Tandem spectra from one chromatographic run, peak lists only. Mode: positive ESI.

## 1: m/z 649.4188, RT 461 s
{117.098/7|131.075/3|133.092/2|175.137/3|255.157/2|471.385/2|613.407/6|613.901/4|614.399/2|647.418/4|649.415/100}

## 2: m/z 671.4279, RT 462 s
{117.096/5|131.077/3|157.129/2|175.141/2|186.128/2|233.178/2|246.031/1|331.212/2|348.293/3|389.252/2|391.191/2|565.318/1|635.421/3|642.411/2|642.921/2|643.432/2|669.405/2|671.427/100}

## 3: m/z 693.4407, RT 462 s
{117.098/5|131.076/3|151.073/2|175.138/5|233.179/3|435.216/2|690.447/4|691.458/3|693.440/100}

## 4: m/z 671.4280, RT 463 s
{117.097/5|131.076/2|157.127/1|175.139/3|333.145/1|348.290/2|349.294/1|391.196/1|449.235/2|565.323/1|635.886/1|635.935/1|642.432/2|642.927/2|669.395/1|671.430/100}

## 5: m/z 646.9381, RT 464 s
{87.050/43|103.046/58|115.081/44|117.096/70|131.077/54|133.092/35|157.107/40|175.138/100|197.116/32|233.182/31|371.249/32|405.211/47|471.390/42|521.300/49|579.336/32|591.391/41|613.411/54|613.904/63|614.403/34|620.405/33|637.384/47|643.441/35|644.440/36|645.377/50|645.433/48}

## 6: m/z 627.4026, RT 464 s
{81.038/1|99.088/1|103.047/1|117.097/4|131.078/1|157.108/1|175.136/2|205.112/1|233.179/1|313.203/1|331.222/1|361.184/2|371.245/1|389.244/1|419.228/2|447.288/1|477.262/1|535.307/1|591.393/1|593.346/1|598.398/1|598.901/1|599.413/1|627.403/100}

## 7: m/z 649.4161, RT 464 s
{99.088/1|103.045/1|108.093/1|117.098/4|131.077/2|157.106/1|175.137/1|233.180/1|313.203/2|347.172/2|389.253/1|405.212/2|447.292/2|471.382/6|472.381/2|521.297/1|522.297/1|613.393/2|620.410/2|646.469/2|647.416/2|647.491/1|649.417/100}

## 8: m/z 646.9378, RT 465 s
{87.052/32|99.089/24|103.045/41|117.098/62|131.077/28|165.095/24|175.141/42|233.180/54|289.131/27|347.179/19|353.231/19|371.237/22|405.216/24|406.214/26|463.255/36|471.386/100|472.391/27|487.331/20|521.293/25|579.351/35|613.399/25|620.417/50|620.923/35|621.411/37|643.428/35|643.933/64|644.433/35|645.418/21}

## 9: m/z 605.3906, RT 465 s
{115.082/1|117.097/3|131.076/2|165.096/12|175.142/1|375.201/1|389.253/1|431.390/2|433.243/1|549.324/1|550.337/1|569.378/1|569.879/2|576.392/3|576.887/1|577.391/1|602.381/1|603.406/2|605.391/100}

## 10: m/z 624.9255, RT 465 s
{87.051/20|103.045/32|115.081/14|117.097/78|147.069/17|157.109/29|175.139/41|233.179/27|313.197/17|331.214/15|361.189/40|371.244/19|389.245/14|419.223/18|447.302/14|477.268/30|535.313/21|593.359/26|598.396/26|598.906/19|621.420/18|621.915/23|622.029/100|623.380/15}

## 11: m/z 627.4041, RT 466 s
{99.085/1|103.047/1|117.097/3|131.076/2|175.134/2|186.129/1|205.114/1|233.179/1|313.206/1|361.188/1|362.194/1|389.261/2|419.229/1|429.288/1|477.272/2|478.282/1|487.330/1|535.313/1|591.402/2|593.344/1|598.403/2|598.909/2|627.404/100}

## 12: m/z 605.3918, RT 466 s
{87.053/1|99.087/1|117.097/2|165.097/10|166.098/1|175.136/3|313.203/1|331.224/1|375.199/1|376.205/1|389.260/1|431.387/1|432.386/1|433.244/2|491.283/2|549.321/1|569.379/2|569.889/1|576.388/2|576.902/1|577.392/1|602.375/1|603.406/1|605.391/100}

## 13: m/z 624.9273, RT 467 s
{99.088/16|103.050/14|117.099/47|175.139/34|233.180/22|331.209/22|361.182/31|419.232/13|447.295/14|477.267/26|535.310/16|598.401/34|598.911/21|621.415/46|621.905/25|622.033/100|622.432/21|623.041/27}

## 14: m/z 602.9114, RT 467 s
{87.052/28|103.044/30|117.097/100|157.108/33|165.096/62|175.137/40|233.183/38|313.204/28|331.212/22|375.200/40|389.253/22|433.245/55|547.372/25|569.383/27|576.386/35|599.408/35|601.379/41}

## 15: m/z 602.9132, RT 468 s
{103.045/42|117.099/100|131.078/30|165.097/50|175.140/61|233.183/33|313.203/30|375.197/53|389.256/35|433.242/91|491.283/31|492.288/27|549.322/62|569.382/44|576.379/72|599.400/44|601.392/44}

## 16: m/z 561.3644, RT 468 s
{103.084/4|131.076/11|498.797/4|525.354/41|525.860/28|526.357/24|558.360/7|558.702/6|559.357/6|561.365/100}

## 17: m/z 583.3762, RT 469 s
{87.051/2|117.098/2|389.208/2|447.264/2|545.370/2|547.360/2|554.376/5|554.871/3|555.372/2|583.376/100}

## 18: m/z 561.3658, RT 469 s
{131.075/8|525.353/35|525.857/20|526.362/8|558.019/11|558.363/11|558.690/9|559.361/6|559.393/10|561.365/100}

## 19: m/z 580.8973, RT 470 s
{117.060/62|117.098/62|131.076/48|175.137/38|233.179/40|389.220/42|505.309/40|547.361/55|554.378/100|554.869/94}

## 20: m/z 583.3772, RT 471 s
{117.061/2|117.097/2|175.140/2|389.216/5|389.256/1|447.260/2|505.302/2|547.366/3|554.371/3|554.876/4|583.378/100}

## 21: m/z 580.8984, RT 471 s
{117.097/100|131.075/27|389.229/24|448.265/26|554.372/63|554.884/46}

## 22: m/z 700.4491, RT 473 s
{117.098/8|131.074/3|133.090/2|166.131/2|175.138/5|233.183/2|291.224/2|389.238/2|664.429/2|664.934/2|700.450/100}

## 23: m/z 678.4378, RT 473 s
{117.096/8|131.076/5|157.127/2|175.137/3|233.183/3|676.418/3|678.437/100}

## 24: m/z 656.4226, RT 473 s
{103.081/3|115.084/4|117.098/7|131.079/4|175.135/3|419.237/3|620.415/9|620.914/5|621.424/3|656.423/100}

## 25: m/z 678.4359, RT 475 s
{81.039/2|87.051/2|103.048/1|117.098/8|131.077/2|157.125/2|175.135/3|233.181/2|313.197/2|347.172/3|389.250/3|405.211/2|505.339/2|579.334/2|637.365/1|642.420/3|675.456/2|676.418/2|678.436/100}

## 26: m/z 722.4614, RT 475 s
{87.050/2|103.044/2|117.097/4|131.075/4|175.138/5|186.130/2|233.182/2|286.215/2|319.141/2|371.246/2|377.176/2|389.259/2|667.378/3|686.929/3|697.430/2|722.462/100}

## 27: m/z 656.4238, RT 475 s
{87.050/2|103.046/1|117.097/3|131.079/2|175.137/3|233.177/2|361.190/1|535.304/2|593.351/2|620.412/1|620.913/2|627.421/1|651.395/2|653.408/1|656.423/100}

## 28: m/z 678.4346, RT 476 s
{87.052/3|99.090/2|103.047/3|103.084/1|115.082/2|117.098/5|131.077/2|133.091/1|157.125/2|175.137/4|233.179/1|255.160/1|313.197/1|347.170/1|389.250/1|405.212/2|447.287/1|521.279/1|579.330/1|637.368/2|642.915/1|649.434/2|676.421/1|678.437/100}

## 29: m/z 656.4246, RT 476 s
{99.088/1|103.046/1|108.091/1|117.096/2|131.076/1|157.109/1|175.138/3|186.128/1|205.111/1|233.178/1|313.203/1|361.186/1|371.244/1|389.249/1|419.230/2|447.293/1|477.263/2|487.322/1|535.318/2|593.341/1|594.343/1|596.068/1|627.421/3|627.931/2|628.421/1|651.392/2|652.396/1|656.423/100}

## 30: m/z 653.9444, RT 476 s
{87.052/34|103.045/34|108.093/22|115.082/25|117.096/100|131.076/22|157.130/23|175.138/83|205.111/20|233.179/42|291.222/17|313.199/17|361.189/16|389.249/26|419.232/26|447.291/22|477.268/28|535.311/21|593.344/29|620.404/21|620.908/24|627.418/23|627.925/22|650.435/64|651.396/30|652.402/21}

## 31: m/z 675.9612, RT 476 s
{103.045/33|108.094/33|117.097/100|131.080/38|157.129/33|175.139/95|176.138/21|177.121/20|186.130/19|191.096/41|233.180/31|255.159/22|313.199/20|389.253/20|405.211/23|521.284/24|579.335/42|580.338/24|637.376/30|649.436/35|649.942/31|671.951/21|672.444/81|672.952/29|673.452/24|674.450/24}

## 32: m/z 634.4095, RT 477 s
{99.087/2|108.092/3|117.096/4|131.074/3|157.125/1|175.140/3|233.178/3|255.157/1|353.236/2|491.289/3|549.332/2|598.400/2|598.903/3|599.409/2|605.406/3|606.400/1|631.459/3|632.404/2|632.457/3|634.411/100}

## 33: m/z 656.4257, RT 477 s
{81.036/1|103.045/2|115.083/1|117.098/5|131.076/1|133.089/1|175.139/4|176.141/1|186.129/1|205.110/1|233.177/1|291.220/1|313.199/2|331.207/1|361.185/2|389.255/1|419.227/1|447.292/1|477.271/2|535.313/1|593.351/2|596.065/1|620.905/1|627.429/1|627.929/1|628.422/1|651.399/2|656.424/100}

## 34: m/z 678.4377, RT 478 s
{103.045/2|117.097/4|133.090/1|157.110/2|175.139/3|176.141/1|233.181/2|331.209/2|347.171/2|405.215/1|447.301/3|463.250/1|464.251/1|521.294/1|579.337/2|637.387/2|638.407/1|649.443/2|661.453/1|678.439/100}

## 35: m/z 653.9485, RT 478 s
{99.089/23|103.045/25|108.091/30|115.083/41|117.098/99|147.070/30|157.109/56|172.095/23|175.139/96|186.127/25|233.176/45|291.220/24|313.206/70|331.217/29|361.188/34|389.253/36|419.224/33|447.293/28|477.270/35|535.307/40|593.365/50|594.347/33|627.923/66|650.437/59|650.940/40|651.392/100|651.446/24|652.405/28}

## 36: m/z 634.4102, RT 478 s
{81.038/1|87.051/2|103.046/3|108.093/2|117.097/3|157.107/1|161.090/1|175.138/3|177.118/1|233.176/2|331.209/1|371.242/1|375.196/2|389.257/2|433.240/1|447.296/1|491.284/1|549.326/2|598.406/1|605.417/2|605.910/2|607.361/2|631.461/2|632.448/1|634.412/100}

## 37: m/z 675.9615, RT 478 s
{103.046/15|117.097/42|133.091/14|157.127/13|175.137/30|231.110/12|289.151/15|313.201/16|405.212/27|579.334/23|637.381/21|649.435/17|672.455/100|672.955/33|673.466/18}

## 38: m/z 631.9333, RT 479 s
{99.087/49|103.045/54|108.090/27|115.082/37|117.098/62|157.109/31|157.127/28|175.138/100|233.181/31|313.200/24|331.214/23|375.198/57|389.254/38|433.247/53|491.289/52|549.320/26|598.391/35|605.406/76|605.902/42|607.366/62|628.425/39|630.378/26}

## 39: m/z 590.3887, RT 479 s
{117.097/4|131.077/12|403.231/5|554.372/47|554.876/25|555.368/12|590.384/100}

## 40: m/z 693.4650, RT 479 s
{117.097/9|131.077/18|175.138/10|189.117/5|551.339/6|623.361/4|656.432/9|656.924/10|681.413/5|689.926/8|690.430/15|691.461/44|693.458/100}

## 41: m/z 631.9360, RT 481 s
{87.052/47|103.047/36|115.080/44|117.097/80|157.109/45|157.127/38|175.140/85|313.198/40|349.213/58|353.231/37|375.199/46|433.246/100|447.304/37|549.320/52|605.409/100|607.372/86|628.442/56|628.920/61|629.433/55}

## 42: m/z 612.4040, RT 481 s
{99.086/3|117.095/4|131.075/5|175.140/3|279.238/3|552.370/3|563.348/3|583.394/6|583.904/4|610.412/3|612.397/100}

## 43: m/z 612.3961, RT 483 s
{117.060/3|117.096/4|157.130/3|175.141/2|279.233/1|331.211/1|389.217/1|447.265/2|505.297/1|563.335/1|583.394/3|583.902/3|584.406/2|612.397/100}

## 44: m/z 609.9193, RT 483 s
{117.098/100|175.139/63|233.180/50|291.237/30|389.221/32|447.297/38|505.304/37|563.351/43|583.389/63|583.897/51|606.406/42}

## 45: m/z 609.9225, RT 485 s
{99.087/36|117.063/36|117.095/76|175.137/54|233.177/32|279.233/35|313.201/45|325.206/47|326.217/93|389.220/66|447.257/59|505.312/34|563.342/41|583.396/100|606.405/41|607.417/41}

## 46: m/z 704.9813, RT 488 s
{87.051/21|99.088/17|108.092/30|115.083/18|117.097/100|131.077/27|157.105/22|175.139/59|186.129/18|233.180/41|234.179/15|313.201/26|347.172/29|387.198/16|389.254/40|405.210/30|463.260/15|521.303/25|563.376/15|579.338/25|637.387/21|678.462/22|678.967/22|695.435/31|701.462/52|701.970/40}

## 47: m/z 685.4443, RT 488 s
{87.052/1|99.086/1|103.047/1|108.092/1|117.098/6|131.077/1|147.071/1|157.110/2|157.127/2|175.139/5|186.128/1|233.178/3|331.210/2|389.252/1|419.229/2|477.268/2|505.341/2|535.309/2|536.312/1|545.371/1|563.383/1|593.351/1|621.426/1|651.394/2|656.437/2|656.944/2|683.440/2|685.445/100}

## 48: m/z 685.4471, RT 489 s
{87.051/1|89.065/1|99.088/1|108.094/1|117.098/4|147.074/1|157.109/2|175.139/4|186.129/2|233.178/2|313.204/2|361.187/2|389.258/1|419.228/2|429.284/1|447.293/1|477.272/3|505.338/1|535.311/2|593.358/2|594.348/1|649.438/1|651.397/2|652.410/1|656.443/2|656.942/1|657.440/1|685.446/100}

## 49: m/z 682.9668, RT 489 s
{87.047/18|103.047/32|115.081/21|117.098/67|157.107/35|157.128/24|175.138/100|186.129/33|233.181/55|291.222/20|313.202/24|371.235/21|389.250/22|419.227/40|447.296/19|477.270/38|478.279/15|505.335/20|535.308/18|536.303/20|593.362/30|594.359/21|651.396/26|656.439/44|656.955/19|679.445/29|679.952/20|681.417/16}

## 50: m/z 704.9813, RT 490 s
{99.087/32|103.045/37|117.097/87|118.100/19|147.072/19|157.112/27|163.102/34|175.137/44|186.131/30|233.179/34|313.201/22|347.174/24|389.258/25|405.218/41|447.303/21|463.256/25|579.337/19|637.367/20|678.462/28|695.416/22|700.972/18|701.471/100|701.980/45|702.467/18|703.449/21}

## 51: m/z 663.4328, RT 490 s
{103.045/3|117.098/5|131.075/1|161.085/1|175.138/4|186.131/2|233.180/2|313.201/1|375.203/2|389.248/2|433.246/2|447.296/2|491.285/2|492.281/1|549.318/1|607.369/2|627.927/2|634.431/2|634.940/2|661.439/2|663.432/100}

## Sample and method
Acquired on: impact
Preparation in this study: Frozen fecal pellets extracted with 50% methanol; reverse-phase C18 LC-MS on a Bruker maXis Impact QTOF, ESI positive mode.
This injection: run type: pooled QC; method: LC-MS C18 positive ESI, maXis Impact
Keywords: Chagas, fecal, Trypanosoma cruzi
